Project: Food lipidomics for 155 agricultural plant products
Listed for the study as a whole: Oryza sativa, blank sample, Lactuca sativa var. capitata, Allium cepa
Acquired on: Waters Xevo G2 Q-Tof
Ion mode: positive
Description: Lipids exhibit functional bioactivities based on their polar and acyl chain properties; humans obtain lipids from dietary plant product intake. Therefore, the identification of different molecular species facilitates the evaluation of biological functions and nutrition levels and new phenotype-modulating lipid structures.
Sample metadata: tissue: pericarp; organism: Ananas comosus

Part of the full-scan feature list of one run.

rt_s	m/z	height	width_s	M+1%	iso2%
145	190.9581	5.9e2	3	-	-
145	783.5327	5.2e2	1	-	-
145	494.4706	3.7e2	2	-	-
145	510.4958	7.5e2	1	26	-
145	602.4171	4.8e2	1	-	-
146	321.2770	4.9e2	2	-	-
146	629.9313	1.2e3	4	-	-
146	277.2534	4.2e2	3	-	-
146	664.9557	9.5e2	3	16	-
146	628.4940	6.9e2	3	-	-
146	354.3332	6.0e2	2	-	-
146	607.3991	5.8e2	2	-	-
147	496.4925	1.4e3	2	-	-
147	696.4839	1.1e3	2	-	-
147	717.4908	1.0e3	1	-	-
147	643.9429	3.9e2	2	-	-
147	111.1164	3.9e2	1	-	-
147	1015.0635	3.8e2	1	-	-
147	674.9628	5.2e2	2	-	-
147	413.3597	4.9e2	3	-	-
147	581.3994	3.7e2	2	-	-
147	740.5614	6.3e2	1	-	-
147	170.1317	6.1e2	1	-	-
147	598.9138	4.8e2	3	-	-
147	149.0188	4.5e2	4	-	-
147	643.4346	6.7e2	2	-	-
148	665.4421	7.7e2	1	-	-
148	199.1698	6.7e2	2	-	-
148	507.4788	6.1e2	2	-	-
148	607.4194	1.6e3	2	49	-
148	282.2788	7.5e2	1	-	-
148	271.2744	6.3e2	6	-	-
149	188.9578	8.2e2	11	-	-
149	664.4534	1.0e3	3	-	-
149	593.2734	5.9e2	1	-	-
149	586.4251	3.7e2	4	-	-
149	353.2669	1.4e3	3	33	-
149	642.4444	1.3e3	3	58	-
149	618.4317	9.8e2	4	-	-
150	642.4363	1.5e3	3	48	-
150	413.3993	1.3e3	3	-	-
150	565.3868	5.8e2	4	-	-
150	313.2741	1.5e3	3	-	-
150	331.2869	1.4e3	4	-	-
150	567.4076	1.0e3	2	-	-
150	585.4135	9.7e2	2	-	-
150	336.3263	4.0e2	3	-	-
150	355.3327	5.0e2	2	-	-
150	565.3984	4.8e2	3	-	-
151	149.9310	1.2e3	6	-	-
151	644.4531	5.3e2	4	-	-
151	622.4346	8.2e2	3	62	-
151	215.0180	3.9e2	2	-	-
152	147.9301	9.9e2	3	-	-
152	169.1358	5.6e2	2	-	-
152	271.2815	4.7e2	4	-	-
153	577.4036	1.6e3	2	-	-
153	568.3971	1.2e3	2	-	-
153	524.5154	7.4e2	2	-	-
153	1134.7759	8.3e2	2	-	-
153	170.1307	5.6e2	4	-	-
153	565.4072	4.8e2	2	-	-
153	149.0244	5.9e2	7	-	-
153	111.0895	3.7e2	1	-	-
153	585.4213	1.0e3	3	-	-
153	577.8981	3.9e2	3	-	-
154	1135.7752	5.8e2	2	-	-
154	584.4339	4.2e2	2	-	-
154	129.0995	5.4e2	1	-	-
154	545.8738	9.3e2	2	76	-
154	169.1295	4.9e2	2	-	-
154	1090.7443	1.3e3	3	74	20
154	1094.7816	8.5e2	3	43	-
154	579.9237	4.9e2	2	-	-
154	642.4493	3.7e2	3	-	-
155	282.2862	5.3e2	2	-	-
155	583.4176	1.3e3	3	-	-
155	170.1281	8.6e2	8	-	-
155	1138.8197	3.9e2	3	-	-
155	522.4999	1.5e3	3	53	-
155	450.3776	1.1e3	2	-	-
155	409.3152	6.2e2	1	-	-
155	533.8857	4.5e2	3	-	-
155	547.8834	3.7e2	2	-	-
156	433.3511	1.3e3	3	16	-
156	379.2797	1.1e3	3	-	-
156	526.3864	4.0e2	4	-	-
156	1095.7828	3.6e2	3	-	-
156	357.2984	1.5e3	3	-	-
156	147.9323	1.1e3	4	-	-
156	525.8761	8.1e2	4	-	-
156	339.2930	6.4e2	4	-	-
156	1048.7189	4.7e2	3	-	-
156	509.4856	3.8e2	3	-	-
156	371.0970	3.6e2	3	-	-
156	535.3998	1.5e3	2	-	-
156	584.4162	1.3e3	4	-	-
156	594.4121	5.8e2	3	-	-
157	1048.7560	5.1e2	3	-	-
157	328.3210	4.7e2	2	-	-
157	508.4827	1.0e3	2	-	-
157	503.8656	1.5e3	2	82	-
157	283.2643	5.4e2	2	-	-
157	270.2835	5.1e2	2	-	-
157	591.4131	4.5e2	2	-	-
158	584.4278	6.9e2	1	-	-
158	406.3572	6.8e2	2	-	-
158	147.9288	9.0e2	2	-	-
158	786.4913	6.2e2	2	-	-
158	513.8719	5.8e2	2	-	-
159	480.3415	1.4e3	4	-	-
159	389.3311	1.1e3	2	-	-
159	583.4109	1.6e3	6	-	-
159	599.3928	4.2e2	3	-	-
159	471.3236	4.1e2	3	-	-
159	406.3481	3.7e2	4	-	-
160	510.4943	7.2e2	2	-	-
160	271.2740	6.3e2	6	-	-
160	169.1317	4.4e2	3	-	-
160	467.3373	4.4e2	4	-	-
160	386.3045	4.3e2	3	-	-
161	190.9575	8.2e2	19	-	-
161	608.3872	4.5e2	2	-	-
161	458.3265	1.2e3	4	-	-
161	435.8078	8.1e2	4	-	-
161	444.3255	6.2e2	4	49	-
161	436.3154	4.8e2	2	-	-
162	437.8244	1.6e3	3	-	-
162	181.1566	4.4e2	2	-	-
162	754.5122	6.7e2	3	-	-
162	446.8394	6.6e2	2	-	-
162	229.2028	5.9e2	3	-	-
163	215.0184	6.3e2	4	-	-
163	128.1061	5.9e2	3	-	-
163	175.1496	4.9e2	4	-	-
163	346.2965	4.3e2	3	-	-
163	209.1531	4.2e2	3	-	-
163	211.1688	6.0e2	4	-	-
164	171.1474	8.4e2	3	-	-
165	584.4262	4.0e2	4	-	-
166	602.3958	6.9e2	5	-	-
166	567.3833	3.7e2	4	-	-
166	111.0910	8.0e2	6	-	-
166	566.3713	7.3e2	4	-	-
167	747.4583	1.1e3	6	-	-
167	328.3208	8.4e2	11	-	-
167	169.1346	4.1e2	4	-	-
167	740.5351	3.6e2	4	-	-
168	747.4713	1.0e3	3	46	-
168	762.4999	8.1e2	4	-	-
168	747.4406	6.5e2	3	-	-
168	383.3643	6.1e2	4	-	-
168	883.6424	4.4e2	4	-	-
169	463.3834	5.5e2	3	-	-
169	149.0211	5.5e2	3	-	-
169	301.2183	3.9e2	11	-	-
170	285.2920	4.3e2	5	-	-
170	163.1485	5.6e2	4	-	-
171	650.4929	8.4e2	3	24	-
171	600.4285	6.7e2	2	-	-
171	287.2209	5.9e2	3	-	-
171	754.5061	3.6e2	2	-	-
171	650.4815	7.7e2	3	-	-
171	175.1482	7.5e2	2	-	-
171	173.1305	3.6e2	3	-	-
171	244.1894	1.5e3	3	-	-
171	193.1593	8.7e2	3	-	-
171	444.3804	7.9e2	3	-	-
171	211.1699	6.7e2	4	-	-
171	566.3638	6.7e2	3	-	-
171	431.3908	4.1e2	4	-	-
171	181.1602	5.8e2	5	-	-
172	170.1285	5.8e2	9	-	-
172	481.3927	1.0e3	2	-	-
172	199.1671	4.8e2	3	-	-
172	207.1617	4.3e2	3	-	-
172	285.3028	3.7e2	3	-	-
172	147.9311	1.1e3	17	-	-
172	459.4066	7.4e2	1	-	-
173	391.2864	1.2e3	2	-	-
173	442.3969	1.1e3	3	-	-
173	188.9586	9.0e2	23	-	-
173	171.1383	5.7e2	2	-	-
173	565.4442	4.7e2	2	-	-
173	566.3842	1.0e3	4	-	-
174	111.0912	5.4e2	2	-	-
174	128.1066	5.0e2	6	-	-
174	746.5212	3.8e2	1	-	-
175	603.4399	5.6e2	4	-	-
175	325.1106	9.9e2	2	-	-
175	770.5335	6.2e2	3	-	-
176	583.4123	1.1e3	6	-	-
176	163.0629	3.8e2	3	-	-
177	341.3081	5.8e2	3	-	-
177	328.3248	5.4e2	3	-	-
177	770.5481	5.2e2	4	-	-
177	607.4178	9.0e2	3	-	-
177	590.4071	8.1e2	4	-	-
177	585.3998	4.2e2	2	-	-
177	824.5307	4.5e2	2	-	-
